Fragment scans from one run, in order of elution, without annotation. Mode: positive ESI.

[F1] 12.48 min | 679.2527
major (>25%) at m/z 337.1052	365.1351.
moderate (5-25%) at m/z 338.1026	366.1430	582.7415.
minor (<5%) at m/z 136.9281	179.0170	332.6886	339.1105	443.0709	470.0280	475.9496	484.0421	500.7454	510.8624	533.9402	551.7265	558.5967	583.1117	591.6014	621.8495	623.7935.

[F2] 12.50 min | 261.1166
major (>25%) at m/z 105.0330	109.0979	156.9690	170.9392	196.9185	210.9464	214.9260	215.9900	224.9475	227.1337	233.0371	239.0164	239.0466	254.9450	258.9937.

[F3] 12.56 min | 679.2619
major (>25%) at m/z 337.1028	365.1371	366.1388.
moderate (5-25%) at m/z 338.1173	365.0862.
minor (<5%) at m/z 162.0509	364.9761	367.1638	370.9326	420.7202	444.8932	451.0627	460.7588	522.7372	535.7170	541.2209	543.7755	604.8329	615.0588	615.2383	630.6750	679.2653.

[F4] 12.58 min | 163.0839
major (>25%) at m/z 105.0321.
moderate (5-25%) at m/z 106.0367	110.0577	117.9797	118.9359	119.9742	137.0137	139.9751.

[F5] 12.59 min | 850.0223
major (>25%) at m/z 807.9950.
moderate (5-25%) at m/z 77.0388	254.9795	297.9576	299.9278	300.1164	337.9460	429.9558	449.9440	471.9643	563.9714	576.9718	601.3560	615.3129	620.9751	633.1354	675.9786	712.8073	722.6059	726.0477	741.9973	809.0045.

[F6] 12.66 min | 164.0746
major (>25%) at m/z 105.0341.
moderate (5-25%) at m/z 76.9321	77.0370	91.0236	101.9636	106.0377	119.9759	121.1012	133.0661	139.9822	162.0141.

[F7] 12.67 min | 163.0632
major (>25%) at m/z 105.0322.
moderate (5-25%) at m/z 77.0395	140.0000	154.9615.
minor (<5%) at m/z 106.8886	139.9839.

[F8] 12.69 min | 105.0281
major (>25%) at m/z 77.0365.

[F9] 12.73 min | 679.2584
major (>25%) at m/z 337.1031	365.1363.
moderate (5-25%) at m/z 338.1104	366.1377.
minor (<5%) at m/z 252.1738	336.1235	348.1126	363.7244	365.0668	367.1319	372.0485	452.8387	487.4975	511.3568	527.9464	534.7316	538.9897	543.0211	573.3020	609.3830	628.7648	637.3528.

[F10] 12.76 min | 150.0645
major (>25%) at m/z 105.0339	150.0639.
moderate (5-25%) at m/z 77.0384	80.9929	106.0366	131.9877	132.0014	144.9817.
minor (<5%) at m/z 138.9574.

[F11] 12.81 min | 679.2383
major (>25%) at m/z 337.1050	365.1341	366.1363.
moderate (5-25%) at m/z 337.0701	338.1131	367.1403.
minor (<5%) at m/z 197.2218	296.0192	318.8407	332.8889	336.8511	348.9124	406.7526	430.3275	442.1639	452.0173	505.8737	591.1886	600.8043	606.6949	622.1186	632.6223.

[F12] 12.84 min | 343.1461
major (>25%) at m/z 163.0757.
moderate (5-25%) at m/z 105.0335	149.0635	164.0784.
minor (<5%) at m/z 165.0102	170.9175	212.9834	221.1580	274.1724	277.8604	278.8562	280.0906	293.0190	307.0584	313.0515	319.3607	320.8865	326.8833	333.0504	333.8699	340.8995	341.2778.

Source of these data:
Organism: Homo sapiens
MS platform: maXis
Study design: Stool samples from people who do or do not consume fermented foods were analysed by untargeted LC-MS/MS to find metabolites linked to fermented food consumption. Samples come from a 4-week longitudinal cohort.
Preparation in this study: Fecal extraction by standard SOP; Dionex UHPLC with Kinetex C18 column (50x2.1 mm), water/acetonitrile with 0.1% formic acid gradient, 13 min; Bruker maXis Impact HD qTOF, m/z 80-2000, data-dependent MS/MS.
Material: feces
Data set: Danone fermentation study
Keywords: fecal, fermentation, fermented foods
